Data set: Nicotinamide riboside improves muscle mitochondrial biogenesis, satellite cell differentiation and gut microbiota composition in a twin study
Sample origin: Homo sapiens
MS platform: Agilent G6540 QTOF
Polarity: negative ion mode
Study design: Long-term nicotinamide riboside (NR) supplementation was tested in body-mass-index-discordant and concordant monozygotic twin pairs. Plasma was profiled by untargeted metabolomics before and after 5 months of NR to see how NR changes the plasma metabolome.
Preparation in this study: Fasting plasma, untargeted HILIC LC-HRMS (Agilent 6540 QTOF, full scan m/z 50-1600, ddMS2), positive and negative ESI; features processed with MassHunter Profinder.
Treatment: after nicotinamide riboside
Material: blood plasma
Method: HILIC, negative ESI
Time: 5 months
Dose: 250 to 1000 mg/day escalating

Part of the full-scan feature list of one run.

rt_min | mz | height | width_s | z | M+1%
0.08 | 833.011 | 9.9e2 | 5 | - | -
0.09 | 708.996 | 9.9e2 | 9 | - | -
0.10 | 398.998 | 1.2e3 | 14 | - | -
0.10 | 389.001 | 9.2e2 | 6 | - | -
0.11 | 480.992 | 1.2e3 | 7 | - | -
0.13 | 720.994 | 9.8e2 | 2 | - | -
0.13 | 763.000 | 9.4e2 | 5 | - | -
0.14 | 226.996 | 1.1e3 | 5 | - | -
0.14 | 718.996 | 1.1e3 | 9 | - | -
0.14 | 288.996 | 9.3e2 | 8 | - | -
0.14 | 825.014 | 9.1e2 | 6 | - | -
0.16 | 384.998 | 1.2e3 | 8 | - | -
0.16 | 464.993 | 1.0e3 | 6 | - | -
0.16 | 448.998 | 1.0e3 | 13 | - | -
0.16 | 616.995 | 9.8e2 | 10 | - | -
0.16 | 925.000 | 8.1e2 | 16 | - | -
0.17 | 627.004 | 1.1e3 | 7 | - | -
0.17 | 602.989 | 1.1e3 | 5 | - | -
0.17 | 661.007 | 9.9e2 | 6 | - | -
0.17 | 372.997 | 9.6e2 | 8 | - | -
0.17 | 364.996 | 8.6e2 | 8 | - | -
0.17 | 915.020 | 8.5e2 | 9 | - | -
0.17 | 310.992 | 8.5e2 | 7 | - | -
0.18 | 291.004 | 1.0e3 | 8 | - | -
0.19 | 418.987 | 1.2e3 | 4 | - | -
0.19 | 536.997 | 1.1e3 | 11 | - | -
0.19 | 610.992 | 1.0e3 | 8 | - | -
0.19 | 721.004 | 1.0e3 | 6 | - | -
0.19 | 402.999 | 9.7e2 | 9 | - | -
0.20 | 410.997 | 1.1e3 | 5 | - | -
0.20 | 282.996 | 1.0e3 | 7 | - | -
0.20 | 791.007 | 9.1e2 | 20 | - | -
0.20 | 1001.012 | 8.2e2 | 17 | - | -
0.21 | 548.999 | 1.3e3 | 7 | - | -
0.21 | 492.995 | 1.2e3 | 13 | - | -
0.21 | 286.991 | 1.1e3 | 10 | - | -
0.21 | 424.997 | 9.6e2 | 6 | - | -
0.21 | 893.003 | 9.1e2 | 13 | - | -
0.23 | 380.998 | 1.2e3 | 9 | - | -
0.23 | 410.990 | 1.2e3 | 12 | - | -
0.23 | 634.995 | 1.0e3 | 8 | - | -
0.23 | 496.992 | 1.0e3 | 8 | - | -
0.23 | 650.999 | 8.7e2 | 4 | - | -
0.23 | 176.998 | 8.5e2 | 9 | - | -
0.24 | 286.976 | 9.5e2 | 6 | - | -
0.24 | 763.004 | 9.4e2 | 15 | - | -
0.24 | 726.999 | 9.3e2 | 12 | - | -
0.24 | 246.994 | 8.1e2 | 7 | - | -
0.25 | 320.997 | 1.1e3 | 9 | - | -
0.25 | 765.000 | 9.4e2 | 17 | - | -
0.25 | 722.999 | 8.6e2 | 10 | - | -
0.26 | 437.001 | 1.1e3 | 3 | - | -
0.26 | 681.000 | 1.1e3 | 20 | - | -
0.26 | 290.998 | 1.1e3 | 9 | - | -
0.26 | 224.997 | 1.0e3 | 12 | - | -
0.26 | 234.985 | 9.1e2 | 5 | - | -
0.26 | 648.992 | 8.8e2 | 5 | - | -
0.26 | 302.992 | 8.7e2 | 2 | - | -
0.26 | 888.997 | 8.4e2 | 7 | - | -
0.28 | 444.997 | 1.2e3 | 17 | - | -
0.28 | 801.008 | 1.0e3 | 10 | - | -
0.28 | 366.991 | 1.0e3 | 10 | - | -
0.28 | 700.993 | 1.0e3 | 4 | - | -
0.29 | 582.994 | 1.2e3 | 13 | - | -
0.29 | 709.002 | 1.1e3 | 17 | - | -
0.29 | 839.006 | 8.6e2 | 17 | - | -
0.30 | 825.001 | 8.8e2 | 15 | - | -
0.31 | 340.993 | 1.1e3 | 7 | - | -
0.31 | 240.991 | 1.1e3 | 7 | - | -
0.31 | 436.993 | 1.1e3 | 4 | - | -
0.31 | 460.999 | 9.6e2 | 6 | - | -
0.31 | 364.992 | 9.5e2 | 8 | - | -
0.31 | 238.996 | 8.4e2 | 12 | - | -
0.33 | 320.994 | 1.1e3 | 3 | - | -
0.33 | 706.993 | 1.0e3 | 5 | - | -
0.33 | 715.009 | 1.0e3 | 6 | - | -
0.33 | 352.989 | 9.6e2 | 5 | - | -
0.33 | 973.020 | 9.4e2 | 4 | - | -
0.33 | 398.993 | 9.3e2 | 12 | - | -
0.33 | 812.999 | 8.8e2 | 6 | - | -
0.34 | 290.989 | 1.1e3 | 5 | - | -
0.34 | 226.993 | 1.1e3 | 14 | - | -
0.34 | 670.996 | 8.6e2 | 6 | - | -
0.35 | 247.000 | 1.0e3 | 7 | - | -
0.35 | 722.994 | 1.0e3 | 12 | - | -
0.35 | 328.992 | 9.2e2 | 4 | - | -
0.35 | 304.985 | 8.4e2 | 3 | - | -
0.35 | 515.004 | 8.4e2 | 6 | - | -
0.35 | 1005.009 | 8.2e2 | 17 | - | -
0.36 | 518.994 | 1.2e3 | 10 | - | -
0.36 | 426.991 | 1.2e3 | 15 | - | -
0.36 | 532.991 | 1.1e3 | 4 | - | -
0.36 | 662.996 | 1.0e3 | 9 | - | -
0.36 | 410.998 | 9.6e2 | 5 | - | -
0.36 | 641.000 | 9.3e2 | 8 | - | -
0.36 | 889.007 | 8.7e2 | 9 | - | -
0.36 | 739.007 | 8.4e2 | 9 | - | -
0.37 | 651.006 | 1.1e3 | 4 | - | -
0.37 | 476.989 | 9.5e2 | 6 | - | -
0.38 | 256.986 | 1.2e3 | 13 | - | -
0.38 | 316.991 | 1.0e3 | 17 | - | -
0.38 | 594.996 | 9.5e2 | 9 | - | -
0.38 | 404.992 | 9.1e2 | 4 | - | -
0.40 | 1589.322 | 8.7e2 | 2 | - | -
0.42 | 372.995 | 1.3e3 | 17 | - | -
0.42 | 236.985 | 1.0e3 | 6 | - | -
0.43 | 767.003 | 1.1e3 | 24 | - | -
0.44 | 703.010 | 1.2e3 | 7 | - | -
0.44 | 747.004 | 1.2e3 | 33 | - | -
0.44 | 761.010 | 1.2e3 | 4 | - | -
0.44 | 863.002 | 1.0e3 | 20 | - | -
0.44 | 913.010 | 9.8e2 | 19 | - | -
0.44 | 329.002 | 9.0e2 | 8 | - | -
0.44 | 983.011 | 9.0e2 | 36 | - | -
0.45 | 442.996 | 1.3e3 | 26 | - | -
0.45 | 134.865 | 1.2e3 | 2 | - | -
0.45 | 781.009 | 1.2e3 | 33 | - | -
0.45 | 242.991 | 1.1e3 | 9 | - | -
0.45 | 270.984 | 1.0e3 | 7 | - | -
0.45 | 837.007 | 1.0e3 | 34 | - | -
0.45 | 869.006 | 1.0e3 | 26 | - | -
0.45 | 939.010 | 9.8e2 | 12 | - | -
0.45 | 925.010 | 9.1e2 | 25 | - | -
0.46 | 254.994 | 1.2e3 | 6 | - | -
0.46 | 272.996 | 1.2e3 | 5 | - | -
0.46 | 845.002 | 1.2e3 | 13 | - | -
0.46 | 280.989 | 1.2e3 | 10 | - | -
0.46 | 284.998 | 1.2e3 | 15 | - | -
0.46 | 677.008 | 1.2e3 | 5 | - | -
0.46 | 851.010 | 1.1e3 | 25 | - | -
0.46 | 813.008 | 1.1e3 | 29 | - | -
0.46 | 670.994 | 1.1e3 | 7 | - | -
0.46 | 697.011 | 1.1e3 | 6 | - | -
0.46 | 815.009 | 1.1e3 | 26 | - | -
0.46 | 895.002 | 1.1e3 | 17 | - | -
0.46 | 797.006 | 1.1e3 | 34 | - | -
0.46 | 252.990 | 1.0e3 | 20 | - | -
0.46 | 328.994 | 9.9e2 | 5 | - | -
0.46 | 989.008 | 9.9e2 | 12 | - | -
0.46 | 831.011 | 9.7e2 | 12 | - | -
0.46 | 835.006 | 9.6e2 | 57 | - | -
0.46 | 879.011 | 9.3e2 | 4 | - | -
0.46 | 907.018 | 9.2e2 | 6 | - | -
0.46 | 933.011 | 9.1e2 | 23 | - | -
0.46 | 969.010 | 8.2e2 | 14 | - | -
0.47 | 683.003 | 1.3e3 | 49 | - | -
0.47 | 719.005 | 1.3e3 | 29 | - | -
0.47 | 689.010 | 1.2e3 | 6 | - | -
0.47 | 697.003 | 1.2e3 | 38 | - | -
0.47 | 785.006 | 1.2e3 | 11 | - | -
0.47 | 282.998 | 1.2e3 | 20 | - | -
0.47 | 236.993 | 1.2e3 | 6 | - | -
0.47 | 168.990 | 1.1e3 | 7 | - | -
0.47 | 775.005 | 1.1e3 | 17 | - | -
0.47 | 823.010 | 1.1e3 | 7 | - | -
0.47 | 841.007 | 1.0e3 | 39 | - | -
0.47 | 877.008 | 1.0e3 | 35 | - | -
0.47 | 871.015 | 1.0e3 | 4 | - | -
0.47 | 891.011 | 1.0e3 | 11 | - | -
0.47 | 885.008 | 9.9e2 | 26 | - | -
0.47 | 887.013 | 9.8e2 | 15 | - | -
0.47 | 855.008 | 9.7e2 | 40 | - | -
0.47 | 909.005 | 9.4e2 | 13 | - | -
0.47 | 889.010 | 9.3e2 | 19 | - | -
0.47 | 270.992 | 8.8e2 | 7 | - | -
0.47 | 1013.008 | 8.5e2 | 17 | - | -
0.47 | 897.008 | 8.5e2 | 9 | - | -
0.48 | 648.994 | 1.2e3 | 10 | - | -
0.48 | 853.014 | 1.2e3 | 4 | - | -
0.48 | 801.006 | 1.2e3 | 36 | - | -
0.48 | 733.005 | 1.2e3 | 43 | - | -
0.48 | 714.998 | 1.2e3 | 7 | - | -
0.48 | 773.006 | 1.1e3 | 28 | - | -
0.48 | 224.996 | 1.1e3 | 3 | - | -
0.48 | 905.010 | 1.0e3 | 9 | - | -
0.48 | 805.006 | 1.0e3 | 33 | - | -
0.48 | 839.009 | 1.0e3 | 6 | - | -
0.48 | 859.011 | 9.8e2 | 11 | - | -
0.48 | 867.006 | 9.4e2 | 45 | - | -
0.48 | 893.008 | 9.0e2 | 21 | - | -
0.48 | 981.007 | 8.2e2 | 12 | - | -
0.48 | 1015.013 | 8.2e2 | 24 | - | -
0.49 | 713.005 | 1.3e3 | 25 | - | -
0.49 | 709.005 | 1.1e3 | 6 | - | -
0.49 | 941.007 | 9.9e2 | 7 | - | -
0.49 | 999.002 | 9.1e2 | 10 | - | -
0.49 | 873.014 | 8.5e2 | 8 | - | -
0.49 | 985.015 | 8.3e2 | 3 | - | -
0.49 | 927.006 | 8.1e2 | 15 | - | -
0.50 | 777.002 | 1.2e3 | 10 | - | -
0.50 | 749.002 | 1.2e3 | 33 | - | -
0.50 | 761.004 | 1.2e3 | 6 | - | -
0.50 | 807.007 | 1.1e3 | 33 | - | -
0.50 | 951.006 | 1.1e3 | 7 | - | -
0.50 | 825.003 | 1.0e3 | 21 | - | -
0.50 | 803.007 | 1.0e3 | 17 | - | -
0.50 | 847.001 | 9.9e2 | 26 | - | -
0.50 | 266.991 | 8.7e2 | 4 | - | -
0.51 | 810.996 | 1.0e3 | 6 | - | -
0.51 | 1033.007 | 1.0e3 | 13 | - | -
0.52 | 314.989 | 1.2e3 | 4 | - | -
0.52 | 853.008 | 9.6e2 | 16 | - | -
0.53 | 731.000 | 1.2e3 | 13 | - | -
0.54 | 444.987 | 1.1e3 | 6 | - | -
0.54 | 911.008 | 9.1e2 | 31 | - | -
0.55 | 382.993 | 1.3e3 | 5 | - | -
0.55 | 919.008 | 8.3e2 | 52 | - | -
0.56 | 594.995 | 1.2e3 | 7 | - | -
0.57 | 57.975 | 1.0e3 | 2 | - | -
0.58 | 250.989 | 1.0e3 | 5 | - | -
0.60 | 715.008 | 1.1e3 | 15 | - | -
0.62 | 811.010 | 1.1e3 | 8 | - | -
0.62 | 348.993 | 1.1e3 | 6 | - | -
0.63 | 558.994 | 1.2e3 | 4 | - | -
0.63 | 504.996 | 1.0e3 | 5 | - | -
0.63 | 789.021 | 8.1e2 | 7 | - | -
0.64 | 848.998 | 9.7e2 | 5 | - | -
0.64 | 278.988 | 9.6e2 | 7 | - | -
0.65 | 655.001 | 1.3e3 | 67 | - | -
0.65 | 520.995 | 1.2e3 | 15 | - | -
0.65 | 621.001 | 1.2e3 | 9 | - | -
0.65 | 755.008 | 1.1e3 | 12 | - | -
0.65 | 905.007 | 9.1e2 | 21 | - | -
0.65 | 873.007 | 8.9e2 | 28 | - | -
0.65 | 246.983 | 8.7e2 | 17 | - | -
0.65 | 861.006 | 8.7e2 | 26 | - | -
0.65 | 689.005 | 8.3e2 | 4 | - | -
0.66 | 446.998 | 1.3e3 | 29 | - | -
0.66 | 292.987 | 1.2e3 | 14 | - | -
0.66 | 593.002 | 1.2e3 | 20 | - | -
0.66 | 487.004 | 1.1e3 | 6 | - | -
0.66 | 791.005 | 9.6e2 | 37 | - | -
0.66 | 819.005 | 9.0e2 | 19 | - | -
0.66 | 839.011 | 8.5e2 | 15 | - | -
0.67 | 462.995 | 1.3e3 | 30 | - | -
0.67 | 474.994 | 1.2e3 | 12 | - | -
0.67 | 719.002 | 1.2e3 | 16 | - | -
0.67 | 497.001 | 1.1e3 | 10 | - | -
0.67 | 821.011 | 9.3e2 | 13 | - | -
0.67 | 328.995 | 8.3e2 | 11 | - | -
0.68 | 286.987 | 1.3e3 | 7 | - | -
0.68 | 438.997 | 1.3e3 | 6 | - | -
0.68 | 312.991 | 1.2e3 | 15 | - | -
0.68 | 633.006 | 1.2e3 | 5 | - | -
0.68 | 272.996 | 1.2e3 | 9 | - | -
0.68 | 256.989 | 1.1e3 | 34 | - | -
0.68 | 673.001 | 1.1e3 | 12 | - | -
0.68 | 362.989 | 1.0e3 | 6 | - | -
0.68 | 559.002 | 9.8e2 | 5 | - | -
0.68 | 827.002 | 9.7e2 | 15 | - | -
0.68 | 222.999 | 8.9e2 | 5 | - | -
0.68 | 857.013 | 8.6e2 | 6 | - | -
0.69 | 332.995 | 1.3e3 | 7 | - | -
0.69 | 296.997 | 1.3e3 | 59 | - | -
0.69 | 496.995 | 1.2e3 | 8 | - | -
0.69 | 254.992 | 1.1e3 | 5 | - | -
0.69 | 803.009 | 8.9e2 | 16 | - | -
0.69 | 246.998 | 8.5e2 | 8 | - | -
0.70 | 766.998 | 9.6e2 | 6 | - | -
0.70 | 212.979 | 8.2e2 | 18 | - | -
0.71 | 629.006 | 1.3e3 | 12 | - | -
0.71 | 675.007 | 1.2e3 | 7 | - | -
0.71 | 613.000 | 1.1e3 | 46 | - | -
0.71 | 332.999 | 1.1e3 | 11 | - | -
0.71 | 659.004 | 1.1e3 | 18 | - | -
0.71 | 336.989 | 1.0e3 | 5 | - | -
0.71 | 875.011 | 8.6e2 | 13 | - | -
0.72 | 428.994 | 1.2e3 | 24 | - | -
0.72 | 569.005 | 1.1e3 | 18 | - | -
0.72 | 717.005 | 1.0e3 | 10 | - | -
0.72 | 620.997 | 1.0e3 | 60 | - | -
0.72 | 945.005 | 8.1e2 | 5 | - | -
0.73 | 641.000 | 1.2e3 | 30 | - | -
0.73 | 178.881 | 1.1e3 | 9 | - | -
0.73 | 366.991 | 1.1e3 | 8 | - | -
0.73 | 857.003 | 8.4e2 | 9 | - | -
0.73 | 714.997 | 8.3e2 | 12 | - | -
0.74 | 708.997 | 1.0e3 | 10 | - | -
0.74 | 792.531 | 9.6e2 | 9 | - | -
0.74 | 761.005 | 8.9e2 | 18 | - | -
0.74 | 959.013 | 8.3e2 | 23 | - | -
0.75 | 765.005 | 1.1e3 | 28 | - | -
0.75 | 410.991 | 1.0e3 | 7 | - | -
0.75 | 526.996 | 9.7e2 | 9 | - | -
0.75 | 330.997 | 9.6e2 | 10 | - | -
0.75 | 547.005 | 9.4e2 | 5 | - | -
0.75 | 929.012 | 8.4e2 | 15 | - | -
0.76 | 645.002 | 1.2e3 | 66 | - | -
0.76 | 661.004 | 1.2e3 | 13 | - | -
0.76 | 316.993 | 1.1e3 | 22 | - | -
0.76 | 362.995 | 1.1e3 | 15 | - | -
0.76 | 753.007 | 9.3e2 | 18 | - | -
0.76 | 558.992 | 9.2e2 | 7 | - | -
0.76 | 360.995 | 8.2e2 | 4 | - | -
0.76 | 841.001 | 8.1e2 | 7 | - | -
0.77 | 400.991 | 1.3e3 | 6 | - | -
0.77 | 286.994 | 1.2e3 | 9 | - | -
0.77 | 658.994 | 1.2e3 | 6 | - | -
0.77 | 302.988 | 1.1e3 | 9 | - | -
0.77 | 399.004 | 1.1e3 | 7 | - | -
0.77 | 298.994 | 1.1e3 | 4 | - | -
0.77 | 240.989 | 8.2e2 | 6 | - | -
0.77 | 178.995 | 8.2e2 | 6 | - | -
0.77 | 606.997 | 8.1e2 | 4 | - | -
0.78 | 709.006 | 1.1e3 | 6 | - | -
0.78 | 543.003 | 1.1e3 | 10 | - | -
0.78 | 577.002 | 1.0e3 | 12 | - | -
0.78 | 575.003 | 9.8e2 | 8 | - | -
0.78 | 787.004 | 9.0e2 | 39 | - | -
0.78 | 672.992 | 8.7e2 | 7 | - | -
0.78 | 896.995 | 8.3e2 | 17 | - | -
0.79 | 777.006 | 1.1e3 | 20 | - | -
0.79 | 799.007 | 9.1e2 | 17 | - | -
0.79 | 863.009 | 8.1e2 | 20 | - | -
0.80 | 380.992 | 9.3e2 | 6 | - | -
0.80 | 838.999 | 8.6e2 | 6 | - | -
0.82 | 320.997 | 1.0e3 | 51 | - | -
0.82 | 560.995 | 1.0e3 | 4 | - | -
0.82 | 398.997 | 1.0e3 | 20 | - | -
0.82 | 378.992 | 9.5e2 | 4 | - | -
0.83 | 428.999 | 1.1e3 | 6 | - | -
0.83 | 724.995 | 8.4e2 | 6 | - | -
0.84 | 280.997 | 1.0e3 | 5 | - | -
0.85 | 336.988 | 9.3e2 | 2 | - | -
0.86 | 424.996 | 1.0e3 | 10 | - | -
0.86 | 597.002 | 9.4e2 | 12 | - | -
0.88 | 506.994 | 1.1e3 | 10 | - | -
0.88 | 332.994 | 1.1e3 | 4 | - | -
0.88 | 829.017 | 9.8e2 | 5 | - | -
0.88 | 476.995 | 8.6e2 | 6 | - | -
0.88 | 819.000 | 8.2e2 | 6 | - | -
0.89 | 679.001 | 1.2e3 | 44 | - | -
0.89 | 516.993 | 1.1e3 | 4 | - | -
0.89 | 755.002 | 8.7e2 | 13 | - | -
0.89 | 637.004 | 8.5e2 | 9 | - | -
0.90 | 242.991 | 1.1e3 | 11 | - | -
0.90 | 587.008 | 9.8e2 | 7 | - | -
0.90 | 679.007 | 9.1e2 | 7 | - | -
0.91 | 434.995 | 1.0e3 | 7 | - | -
0.91 | 817.008 | 8.3e2 | 19 | - | -
0.91 | 777.014 | 8.2e2 | 7 | - | -
0.92 | 521.001 | 1.2e3 | 4 | - | -
0.92 | 673.001 | 1.1e3 | 72 | - | -
0.92 | 857.016 | 8.9e2 | 10 | - | -
0.92 | 795.012 | 8.6e2 | 9 | - | -
0.92 | 845.009 | 8.6e2 | 4 | - | -
0.92 | 274.989 | 8.1e2 | 8 | - | -
0.93 | 430.993 | 1.2e3 | 6 | - | -
0.93 | 471.001 | 1.1e3 | 7 | - | -
0.93 | 891.005 | 8.8e2 | 14 | - | -
0.94 | 570.998 | 1.1e3 | 7 | - | -
0.94 | 773.583 | 1.1e3 | 4 | - | -
0.95 | 545.003 | 9.4e2 | 9 | - | -
0.95 | 825.005 | 8.1e2 | 11 | - | -
0.96 | 746.550 | 1.1e3 | 7 | - | -
0.96 | 404.991 | 9.6e2 | 8 | - | -
0.96 | 813.005 | 9.3e2 | 24 | - | -
0.96 | 668.995 | 8.3e2 | 5 | - | -
0.97 | 767.004 | 1.1e3 | 31 | - | -
0.97 | 790.567 | 9.4e2 | 2 | - | -
0.97 | 723.008 | 8.9e2 | 7 | - | -
0.97 | 670.996 | 8.3e2 | 6 | - | -
0.98 | 250.991 | 9.4e2 | 11 | - | -
0.98 | 692.995 | 8.6e2 | 7 | - | -
1.00 | 815.552 | 1.2e3 | 4 | - | -
1.00 | 496.996 | 1.1e3 | 15 | - | -
1.01 | 773.000 | 1.1e3 | 5 | - | -
1.01 | 889.003 | 9.6e2 | 31 | - | -
1.02 | 699.000 | 1.3e3 | 17 | - | -
1.02 | 228.991 | 1.2e3 | 14 | - | -
1.02 | 438.994 | 1.2e3 | 35 | - | -
1.02 | 288.995 | 1.1e3 | 4 | - | -
1.02 | 703.005 | 9.9e2 | 43 | - | -
1.02 | 506.990 | 9.7e2 | 10 | - | -
1.02 | 266.990 | 8.8e2 | 18 | - | -
1.03 | 693.005 | 1.3e3 | 18 | - | -
1.03 | 330.990 | 1.2e3 | 5 | - | -
1.03 | 538.995 | 1.2e3 | 42 | - | -
1.03 | 224.997 | 1.2e3 | 8 | - | -
1.03 | 659.004 | 1.2e3 | 39 | - | -
1.03 | 727.006 | 1.2e3 | 18 | - | -
1.03 | 578.999 | 1.2e3 | 26 | - | -
1.03 | 696.999 | 1.2e3 | 30 | - | -
1.03 | 424.993 | 1.2e3 | 4 | - | -
1.03 | 298.993 | 1.2e3 | 6 | - | -
1.03 | 731.003 | 1.2e3 | 16 | - | -
1.03 | 717.516 | 1.1e3 | 3 | - | -
1.03 | 753.007 | 1.1e3 | 13 | - | -
1.03 | 292.990 | 1.1e3 | 37 | - | -
1.03 | 713.004 | 1.0e3 | 30 | - | -
1.03 | 691.008 | 1.0e3 | 12 | - | -
1.03 | 771.004 | 1.0e3 | 6 | - | -
1.03 | 328.994 | 1.0e3 | 17 | - | -
1.03 | 951.009 | 1.0e3 | 21 | - | -
1.03 | 248.996 | 9.9e2 | 5 | - | -
1.03 | 190.994 | 9.3e2 | 7 | - | -
1.03 | 208.985 | 9.0e2 | 9 | - | -
1.03 | 260.996 | 8.9e2 | 12 | - | -
1.03 | 849.005 | 8.8e2 | 28 | - | -
1.03 | 757.004 | 8.6e2 | 9 | - | -
